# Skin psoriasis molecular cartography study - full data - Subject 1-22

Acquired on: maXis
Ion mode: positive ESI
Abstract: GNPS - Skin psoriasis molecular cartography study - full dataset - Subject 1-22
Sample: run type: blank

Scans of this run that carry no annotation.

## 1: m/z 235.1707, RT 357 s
86.0846; 38 | 86.0966; 51 | 125.0318; 49 | 133.0378; 68 | 179.1082; 82 | 217.9595; 26
229.9943; 100

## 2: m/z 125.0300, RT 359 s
84.9580; 100 | 125.0272; 90

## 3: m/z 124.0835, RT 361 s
94.9288; 64 | 107.0577; 100

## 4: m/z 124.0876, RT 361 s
124.0434; 15 | 124.0865; 100

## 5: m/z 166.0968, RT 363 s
84.9575; 24 | 109.0663; 19 | 132.0510; 14 | 143.9954; 19 | 151.0046; 12 | 166.0958; 100

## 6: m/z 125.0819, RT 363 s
84.9582; 22 | 125.0843; 100

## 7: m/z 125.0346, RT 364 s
84.0818; 100 | 125.0336; 95

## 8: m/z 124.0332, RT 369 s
123.0440; 8 | 123.0908; 18 | 124.0360; 43 | 124.0859; 100

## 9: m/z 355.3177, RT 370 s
99.0565; 35 | 131.0892; 12 | 145.1054; 30 | 184.0726; 25 | 231.1798; 19 | 273.1407; 15
279.1660; 19 | 286.9489; 16 | 293.1662; 34 | 295.2219; 26 | 303.2746; 23 | 312.2856; 16
313.2807; 52 | 313.3097; 13 | 314.3107; 17 | 330.3175; 32 | 331.2985; 100 | 332.8575; 18

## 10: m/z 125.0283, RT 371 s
84.9567; 100

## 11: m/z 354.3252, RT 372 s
99.0654; 15 | 117.0729; 9 | 127.0918; 9 | 147.0878; 9 | 164.9787; 7 | 186.9949; 9
187.1565; 9 | 208.8537; 8 | 236.9874; 8 | 237.0800; 11 | 253.3008; 6 | 261.2248; 9
269.0125; 7 | 295.2854; 9 | 313.2854; 17 | 331.3009; 100 | 332.3051; 17 | 349.3113; 11

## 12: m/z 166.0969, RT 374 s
84.9597; 11 | 102.9658; 8 | 107.0609; 9 | 125.0848; 7 | 144.9630; 5 | 157.0298; 7
162.0081; 9 | 166.0951; 100

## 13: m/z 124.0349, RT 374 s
95.0853; 100

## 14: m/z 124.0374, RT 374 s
123.0893; 11 | 124.0354; 7 | 124.0860; 100 | 124.2070; 2 | 124.2341; 2

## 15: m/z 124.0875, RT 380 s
123.0962; 10 | 124.0356; 35 | 124.0863; 100 | 124.2144; 2

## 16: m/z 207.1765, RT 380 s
149.0599; 66 | 149.0720; 53 | 151.1067; 52 | 153.0750; 19 | 193.0517; 100

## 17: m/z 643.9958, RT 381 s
226.9456; 63 | 336.3894; 43 | 415.2192; 71 | 482.8477; 100 | 544.9648; 82 | 549.1889; 51
608.1807; 82

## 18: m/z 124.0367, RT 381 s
107.0590; 30 | 124.0359; 100

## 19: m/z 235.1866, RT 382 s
86.0964; 100 | 126.0225; 41 | 172.0445; 63 | 177.0249; 23 | 193.9931; 47 | 231.9365; 66

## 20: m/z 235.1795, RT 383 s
125.0306; 12 | 170.9840; 9 | 179.1787; 7 | 190.9717; 9 | 192.9319; 8 | 210.9598; 15
211.9666; 5 | 212.9911; 12 | 217.1082; 9 | 219.1787; 7 | 229.9972; 4 | 235.1778; 100

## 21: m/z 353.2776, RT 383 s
95.0866; 17 | 113.0804; 10 | 151.0182; 23 | 171.1245; 13 | 183.1632; 11 | 206.0083; 8
217.1315; 16 | 272.1430; 11 | 313.2969; 11 | 316.8361; 13 | 331.3049; 100 | 332.2992; 14
334.2889; 13 | 349.3055; 15 | 351.2433; 14

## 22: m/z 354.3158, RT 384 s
89.0404; 20 | 97.0493; 15 | 99.0586; 13 | 101.0371; 17 | 117.0724; 14 | 124.0892; 27
131.0881; 28 | 135.0807; 13 | 187.9995; 18 | 215.1876; 16 | 230.1436; 17 | 232.9944; 16
286.8301; 16 | 313.2936; 52 | 314.3050; 17 | 331.2997; 80 | 332.3058; 38 | 354.3180; 100

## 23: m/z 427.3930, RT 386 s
324.3269; 100 | 325.3296; 25 | 427.3919; 43

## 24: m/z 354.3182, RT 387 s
79.0209; 9 | 97.1027; 10 | 131.0846; 7 | 147.0817; 10 | 167.0686; 7 | 212.8536; 8
227.1371; 9 | 249.9502; 7 | 288.8258; 7 | 313.3024; 12 | 314.3012; 10 | 314.9073; 9
315.2991; 7 | 331.3073; 71 | 332.3031; 34 | 349.3145; 15 | 350.3221; 7 | 354.3180; 100

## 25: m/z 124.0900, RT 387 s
124.0413; 11 | 124.0860; 100 | 124.2735; 4

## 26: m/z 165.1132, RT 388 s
125.0941; 51 | 144.5298; 19 | 148.0818; 100 | 165.1165; 54

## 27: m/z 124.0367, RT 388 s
123.0893; 5 | 124.0369; 13 | 124.0860; 100

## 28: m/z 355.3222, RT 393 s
78.0135; 6 | 95.0169; 11 | 107.0560; 7 | 117.0704; 7 | 147.0858; 8 | 169.0978; 7
186.9986; 5 | 197.1173; 6 | 245.2242; 6 | 266.9224; 6 | 313.2972; 16 | 314.2980; 12
331.3064; 100 | 332.3098; 57 | 337.3068; 7 | 350.3224; 8 | 353.2657; 10 | 355.3234; 23

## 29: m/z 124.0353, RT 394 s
84.0454; 31 | 90.9489; 33 | 113.9590; 17 | 116.9685; 29 | 124.0365; 100

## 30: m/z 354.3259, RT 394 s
77.0041; 10 | 95.0162; 18 | 97.0183; 9 | 117.0771; 11 | 125.1354; 8 | 126.0272; 9
128.0928; 11 | 135.0820; 10 | 147.0791; 10 | 174.9814; 10 | 257.2300; 10 | 275.2412; 14
309.2806; 9 | 313.2895; 22 | 314.2923; 14 | 331.3008; 100 | 332.3011; 43 | 350.3128; 12

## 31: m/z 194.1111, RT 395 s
124.0854; 100 | 135.0390; 37 | 165.0910; 78 | 167.0238; 75 | 167.0670; 82

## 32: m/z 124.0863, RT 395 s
123.0484; 6 | 123.0825; 9 | 124.0370; 48 | 124.0867; 100

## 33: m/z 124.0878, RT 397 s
123.0890; 10 | 124.0381; 25 | 124.0879; 100

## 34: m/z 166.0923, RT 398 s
82.0284; 94 | 120.0836; 73 | 124.0892; 59 | 124.0994; 73 | 149.0597; 79 | 151.0049; 100
161.0305; 30

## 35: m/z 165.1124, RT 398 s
124.0860; 49 | 143.1564; 34 | 165.1150; 100

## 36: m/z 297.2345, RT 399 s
220.0388; 100 | 236.0522; 91 | 239.2308; 62 | 257.2479; 79 | 258.2535; 73 | 259.2357; 95
262.7655; 32 | 275.2621; 82 | 279.2116; 84 | 279.2269; 79 | 281.1617; 68 | 281.2395; 96

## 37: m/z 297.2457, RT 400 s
81.0708; 53 | 137.0924; 37 | 163.1495; 70 | 205.1147; 47 | 239.2325; 63 | 266.1058; 49
275.2580; 14 | 277.0547; 67 | 280.1545; 100 | 281.2491; 36 | 295.1547; 60

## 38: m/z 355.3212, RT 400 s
95.0131; 7 | 101.0417; 7 | 120.9887; 6 | 131.0917; 12 | 147.0858; 13 | 149.1020; 11
175.1272; 6 | 210.1599; 6 | 231.1412; 6 | 272.2522; 5 | 295.2765; 6 | 313.2887; 11
314.2957; 8 | 331.3005; 100 | 332.3051; 30 | 349.3227; 6 | 353.2752; 15 | 355.3228; 33

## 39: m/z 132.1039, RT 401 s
86.0973; 100

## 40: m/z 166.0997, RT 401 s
84.9571; 12 | 95.0473; 13 | 123.0676; 30 | 124.0831; 55 | 125.0635; 5 | 125.9916; 19
162.0070; 11 | 166.0983; 100

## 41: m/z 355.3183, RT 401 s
96.0164; 10 | 131.0898; 10 | 147.0835; 7 | 149.0988; 8 | 175.1413; 8 | 212.9907; 6
246.1410; 7 | 257.2171; 7 | 290.0931; 6 | 313.2895; 28 | 315.2924; 7 | 331.3002; 100
332.3027; 20 | 333.3112; 7 | 349.3112; 11 | 350.3202; 12 | 353.2850; 6 | 355.3137; 22

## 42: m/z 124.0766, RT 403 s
123.0876; 6 | 124.0393; 9 | 124.0874; 100 | 124.2435; 2

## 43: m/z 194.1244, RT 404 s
135.0447; 100 | 153.0759; 48 | 167.0703; 54

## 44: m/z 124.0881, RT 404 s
123.0855; 5 | 124.0385; 28 | 124.0877; 100

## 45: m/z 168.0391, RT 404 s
85.0424; 22 | 109.0746; 15 | 125.0952; 13 | 126.1012; 20 | 152.0160; 26 | 162.0058; 28
168.0390; 100

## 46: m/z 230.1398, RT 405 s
148.0867; 22 | 168.0398; 30 | 190.1117; 22 | 205.0682; 16 | 217.0638; 18 | 230.1399; 100

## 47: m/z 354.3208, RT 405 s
85.1022; 6 | 99.0614; 7 | 115.0611; 6 | 117.0735; 7 | 129.0775; 7 | 132.0924; 8
147.0783; 7 | 149.1024; 9 | 250.1143; 6 | 286.8180; 6 | 301.0575; 6 | 313.2912; 15
331.3033; 100 | 332.3080; 19 | 333.3093; 6 | 349.3113; 15 | 350.3180; 11 | 354.3181; 99

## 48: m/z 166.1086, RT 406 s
88.0385; 68 | 124.0885; 100 | 125.0666; 70 | 162.0110; 55

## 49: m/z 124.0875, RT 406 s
124.0370; 40 | 124.0872; 100 | 124.1398; 3 | 124.1842; 1

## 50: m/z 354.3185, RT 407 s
95.0134; 5 | 101.0477; 5 | 117.0717; 12 | 127.0977; 5 | 131.0879; 6 | 140.0897; 5
240.9308; 5 | 258.9111; 4 | 275.2561; 4 | 297.2676; 5 | 313.2948; 20 | 314.2916; 5
321.2883; 5 | 331.3031; 100 | 332.3056; 26 | 349.3158; 8 | 350.3208; 7 | 354.3176; 100

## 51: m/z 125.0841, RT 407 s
84.0437; 30 | 125.0828; 100

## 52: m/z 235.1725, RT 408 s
86.0964; 100 | 167.9457; 75 | 212.9514; 51 | 229.9226; 41

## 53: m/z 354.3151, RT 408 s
99.0643; 8 | 147.0826; 24 | 149.0978; 13 | 253.2787; 9 | 254.1340; 11 | 313.2872; 4
314.2914; 22 | 331.3026; 83 | 332.3068; 77 | 333.2978; 6 | 354.3188; 100

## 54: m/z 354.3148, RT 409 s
77.0038; 6 | 79.0212; 5 | 95.0181; 5 | 97.1018; 4 | 107.0490; 4 | 111.0620; 4
125.1263; 5 | 147.0810; 4 | 149.0978; 5 | 197.1736; 4 | 216.1727; 4 | 295.2898; 5
313.2921; 22 | 314.2981; 8 | 331.3015; 100 | 332.3055; 40 | 349.3136; 12 | 352.3308; 4

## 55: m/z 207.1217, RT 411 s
84.9570; 13 | 165.1100; 100 | 166.0980; 59 | 184.9579; 56 | 191.0875; 37

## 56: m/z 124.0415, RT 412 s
108.9619; 100

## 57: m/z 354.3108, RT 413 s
95.0159; 14 | 113.0778; 5 | 117.0717; 20 | 135.0845; 6 | 204.1472; 4 | 213.1763; 6
216.9648; 5 | 268.8161; 7 | 269.9544; 5 | 313.2906; 31 | 321.3095; 5 | 331.3008; 100
332.3043; 27 | 333.2991; 5 | 349.3072; 4 | 352.1352; 6

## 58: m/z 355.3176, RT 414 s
77.0087; 6 | 95.0161; 10 | 96.0177; 8 | 99.0619; 14 | 113.0311; 7 | 131.0859; 7
149.1028; 4 | 313.2979; 19 | 314.2983; 11 | 331.3029; 100 | 332.3061; 27 | 333.3007; 18
349.3155; 15 | 353.2613; 5

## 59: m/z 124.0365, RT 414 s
123.0881; 4 | 124.0370; 36 | 124.0864; 100

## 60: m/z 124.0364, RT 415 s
123.0890; 25 | 124.0347; 43 | 124.0644; 5 | 124.0865; 100
